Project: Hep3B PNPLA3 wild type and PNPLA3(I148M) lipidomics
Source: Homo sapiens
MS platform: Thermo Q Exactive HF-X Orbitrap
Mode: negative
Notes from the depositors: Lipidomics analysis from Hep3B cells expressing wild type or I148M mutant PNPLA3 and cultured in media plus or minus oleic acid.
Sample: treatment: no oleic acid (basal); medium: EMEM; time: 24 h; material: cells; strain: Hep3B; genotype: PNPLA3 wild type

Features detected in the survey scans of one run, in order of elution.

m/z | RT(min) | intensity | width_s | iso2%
290.866 | 19.21 | 3.8e4 | 22 | -
1541.965 | 19.23 | 1.4e5 | 12 | 57
383.353 | 19.23 | 4.8e4 | 26 | -
1535.942 | 19.23 | 4.1e4 | 16 | -
1531.917 | 19.23 | 3.7e4 | 20 | -
1587.960 | 19.23 | 3.7e4 | 10 | -
725.495 | 19.24 | 1.5e5 | 9 | -
1609.952 | 19.24 | 1.2e5 | 8 | -
1677.938 | 19.24 | 3.9e4 | 12 | -
594.592 | 19.26 | 8.5e4 | 85 | -
862.686 | 19.26 | 7.1e4 | 5 | -
708.689 | 19.26 | 5.4e4 | 6 | -
486.423 | 19.26 | 3.8e4 | 18 | -
1294.125 | 19.27 | 6.7e4 | 5 | 42
398.372 | 19.27 | 3.8e4 | 34 | -
527.467 | 19.29 | 3.6e5 | 96 | -
566.560 | 19.29 | 1.1e5 | 77 | -
1610.954 | 19.29 | 7.6e4 | 13 | -
569.515 | 19.29 | 6.6e4 | 88 | -
597.546 | 19.29 | 5.0e4 | 28 | -
761.605 | 19.29 | 4.6e4 | 64 | -
239.129 | 19.29 | 4.3e4 | 92 | -
567.537 | 19.29 | 3.6e4 | 25 | -
1387.963 | 19.30 | 1.1e5 | 11 | 44
1413.980 | 19.33 | 2.9e5 | 12 | 38
1478.010 | 19.33 | 2.4e5 | 14 | -
579.572 | 19.33 | 1.9e5 | 92 | -
1435.963 | 19.35 | 5.7e4 | 14 | -
525.471 | 19.35 | 3.6e4 | 68 | -
1439.996 | 19.36 | 3.0e5 | 10 | 47
1461.978 | 19.36 | 7.3e4 | 8 | -
570.518 | 19.36 | 3.6e4 | 32 | -
249.035 | 19.40 | 6.2e4 | 14 | -
849.776 | 19.40 | 4.6e4 | 5 | -
822.757 | 19.40 | 3.9e4 | 5 | -
848.772 | 19.42 | 5.2e4 | 7 | -
1467.019 | 19.42 | 5.2e4 | 11 | -
248.948 | 19.43 | 7.6e4 | 8 | -
1466.016 | 19.47 | 5.9e4 | 11 | -
1592.378 | 19.47 | 5.9e4 | 5 | 70
1375.964 | 19.50 | 3.6e5 | 13 | 43
975.908 | 19.50 | 3.7e4 | 4 | -
995.876 | 19.51 | 2.2e5 | 6 | 18
462.323 | 19.51 | 4.9e4 | 63 | -
1063.864 | 19.51 | 4.3e4 | 4 | -
623.599 | 19.52 | 4.8e4 | 55 | -
1349.949 | 19.54 | 8.4e4 | 10 | 37
700.487 | 19.54 | 3.9e4 | 16 | -
1431.005 | 19.55 | 2.1e5 | 14 | -
1559.939 | 19.55 | 4.0e4 | 12 | -
1294.125 | 19.55 | 4.0e4 | 4 | -
1517.964 | 19.57 | 9.0e4 | 17 | -
1543.979 | 19.57 | 7.2e4 | 11 | -
1491.950 | 19.57 | 5.9e4 | 13 | -
1585.950 | 19.57 | 4.7e4 | 16 | -
1476.997 | 19.58 | 1.9e5 | 13 | -
1519.971 | 19.58 | 4.7e4 | 11 | -
714.499 | 19.58 | 3.7e4 | 8 | -
1653.938 | 19.58 | 3.6e4 | 9 | -
528.470 | 19.60 | 1.6e5 | 90 | -
500.439 | 19.60 | 1.1e5 | 73 | -
726.503 | 19.60 | 8.6e4 | 11 | -
1611.965 | 19.60 | 4.6e4 | 13 | -
639.594 | 19.61 | 1.1e5 | 71 | -
485.420 | 19.61 | 8.8e4 | 74 | -
288.140 | 19.61 | 3.8e4 | 74 | -
583.530 | 19.63 | 2.2e5 | 92 | -
244.901 | 19.63 | 8.8e4 | 71 | -
407.169 | 19.63 | 8.7e4 | 68 | -
622.623 | 19.63 | 7.6e4 | 88 | -
294.179 | 19.63 | 6.6e4 | 146 | -
700.989 | 19.63 | 4.5e4 | 11 | -
713.495 | 19.64 | 9.9e4 | 17 | -
214.440 | 19.64 | 8.9e4 | 15 | -
248.980 | 19.64 | 7.2e4 | 6 | -
1518.968 | 19.64 | 7.1e4 | 16 | -
359.071 | 19.64 | 6.3e4 | 12 | -
1437.981 | 19.64 | 4.4e4 | 11 | -
668.627 | 19.64 | 4.0e4 | 40 | -
299.259 | 19.64 | 3.9e4 | 48 | -
243.124 | 19.64 | 3.7e4 | 16 | -
430.928 | 19.66 | 5.3e4 | 13 | -
1013.827 | 19.66 | 4.9e4 | 21 | -
645.151 | 19.66 | 4.6e4 | 11 | -
297.059 | 19.66 | 4.4e4 | 35 | -
514.454 | 19.66 | 3.9e4 | 51 | -
410.966 | 19.66 | 3.9e4 | 6 | -
356.144 | 19.66 | 3.8e4 | 11 | -
249.031 | 19.67 | 2.1e5 | 34 | -
286.027 | 19.67 | 2.1e5 | 11 | -
848.772 | 19.67 | 2.0e5 | 4 | -
593.588 | 19.67 | 1.9e5 | 99 | -
400.909 | 19.67 | 1.6e5 | 11 | -
248.892 | 19.67 | 1.5e5 | 4 | -
402.985 | 19.67 | 1.2e5 | 11 | -
248.976 | 19.67 | 1.2e5 | 9 | -
1480.023 | 19.67 | 1.1e5 | 11 | 40
250.109 | 19.67 | 1.0e5 | 10 | -
247.819 | 19.67 | 9.2e4 | 11 | -
457.388 | 19.67 | 7.2e4 | 43 | -
248.928 | 19.67 | 6.2e4 | 5 | -
404.929 | 19.67 | 5.3e4 | 11 | -
336.942 | 19.67 | 5.1e4 | 14 | -
394.892 | 19.67 | 4.2e4 | 7 | -
298.957 | 19.67 | 4.1e4 | 13 | -
227.967 | 19.67 | 3.6e4 | 8 | -
446.906 | 19.69 | 2.0e5 | 13 | -
1442.010 | 19.69 | 1.2e5 | 14 | 43
357.011 | 19.69 | 7.4e4 | 10 | -
1389.978 | 19.69 | 6.5e4 | 13 | 45
248.984 | 19.69 | 6.0e4 | 17 | -
944.733 | 19.69 | 4.8e4 | 28 | -
285.032 | 19.69 | 4.8e4 | 14 | -
212.999 | 19.69 | 4.2e4 | 8 | -
506.982 | 19.69 | 3.7e4 | 25 | -
468.897 | 19.70 | 1.2e5 | 11 | -
442.894 | 19.70 | 8.2e4 | 26 | -
510.881 | 19.70 | 7.2e4 | 18 | -
471.404 | 19.70 | 5.1e4 | 72 | -
330.993 | 19.70 | 4.7e4 | 9 | -
457.078 | 19.70 | 4.6e4 | 9 | -
472.917 | 19.70 | 3.9e4 | 23 | -
371.045 | 19.70 | 3.9e4 | 8 | -
436.877 | 19.70 | 3.8e4 | 11 | -
392.956 | 19.70 | 3.7e4 | 7 | -
430.069 | 19.71 | 9.2e4 | 11 | -
580.576 | 19.71 | 8.4e4 | 89 | -
604.872 | 19.71 | 7.9e4 | 9 | -
248.936 | 19.71 | 7.0e4 | 9 | -
401.925 | 19.71 | 6.0e4 | 13 | -
297.243 | 19.71 | 4.3e4 | 73 | -
1415.996 | 19.73 | 1.1e5 | 10 | 48
582.881 | 19.73 | 7.5e4 | 33 | -
248.969 | 19.73 | 7.3e4 | 10 | -
578.869 | 19.73 | 4.7e4 | 32 | -
488.893 | 19.73 | 4.1e4 | 10 | -
538.960 | 19.74 | 8.8e4 | 15 | -
556.881 | 19.74 | 4.7e4 | 33 | -
464.955 | 19.74 | 4.6e4 | 12 | -
469.913 | 19.74 | 4.5e4 | 14 | -
651.630 | 19.74 | 4.1e4 | 42 | -
572.924 | 19.74 | 3.9e4 | 15 | -
248.941 | 19.77 | 5.3e4 | 10 | -
1294.126 | 19.79 | 9.5e4 | 6 | 50
214.443 | 19.79 | 5.2e4 | 8 | -
1095.853 | 19.82 | 4.0e4 | 13 | -
688.957 | 19.82 | 3.6e4 | 9 | -
742.632 | 19.83 | 4.5e4 | 23 | -
799.609 | 19.85 | 4.4e4 | 7 | -
288.140 | 19.85 | 4.3e4 | 26 | -
777.634 | 19.85 | 4.2e4 | 21 | -
793.630 | 19.86 | 1.4e5 | 13 | -
859.588 | 19.86 | 1.0e5 | 11 | -
748.619 | 19.86 | 4.9e4 | 25 | -
625.578 | 19.88 | 3.6e4 | 22 | -
843.593 | 19.89 | 5.2e4 | 7 | -
608.607 | 19.91 | 6.7e4 | 106 | -
1493.963 | 19.91 | 5.9e4 | 12 | -
542.486 | 19.91 | 4.4e4 | 74 | -
1457.030 | 19.92 | 1.9e5 | 18 | -
761.604 | 19.92 | 4.1e4 | 13 | -
1519.980 | 19.92 | 3.6e4 | 8 | -
248.989 | 19.93 | 6.1e4 | 9 | -
1459.035 | 19.93 | 4.2e4 | 11 | -
1561.952 | 19.93 | 4.1e4 | 11 | -
674.935 | 19.93 | 4.0e4 | 18 | -
248.885 | 19.95 | 1.1e5 | 22 | -
1377.979 | 19.95 | 9.9e4 | 11 | 47
612.564 | 19.95 | 7.3e4 | 74 | -
918.717 | 19.95 | 4.6e4 | 29 | -
647.466 | 19.95 | 3.6e4 | 19 | -
1433.021 | 19.96 | 6.0e4 | 13 | -
214.443 | 19.96 | 5.5e4 | 4 | -
1482.038 | 19.96 | 4.6e4 | 18 | -
714.624 | 19.96 | 4.3e4 | 27 | -
498.917 | 19.96 | 3.8e4 | 29 | -
588.898 | 19.98 | 1.3e5 | 33 | -
1458.033 | 19.98 | 9.7e4 | 15 | -
650.869 | 19.98 | 4.2e4 | 11 | -
248.976 | 19.99 | 8.8e4 | 5 | -
296.893 | 19.99 | 4.7e4 | 33 | -
273.980 | 19.99 | 4.5e4 | 33 | -
797.603 | 20.05 | 2.1e5 | 9 | 16
657.474 | 20.05 | 3.7e4 | 7 | -
462.323 | 20.07 | 3.9e4 | 28 | -
656.885 | 20.10 | 1.2e5 | 28 | -
274.977 | 20.11 | 1.6e5 | 34 | -
640.595 | 20.11 | 5.4e4 | 45 | -
606.948 | 20.11 | 4.3e4 | 32 | -
624.869 | 20.11 | 4.2e4 | 32 | -
692.856 | 20.11 | 3.8e4 | 10 | -
942.851 | 20.11 | 3.8e4 | 4 | -
540.905 | 20.11 | 3.8e4 | 29 | -
504.936 | 20.13 | 2.1e5 | 16 | -
436.949 | 20.13 | 6.8e4 | 33 | -
646.857 | 20.13 | 3.9e4 | 10 | -
536.884 | 20.14 | 1.5e5 | 18 | -
514.893 | 20.14 | 1.4e5 | 5 | -
374.907 | 20.14 | 1.2e5 | 9 | -
470.972 | 20.14 | 1.0e5 | 7 | -
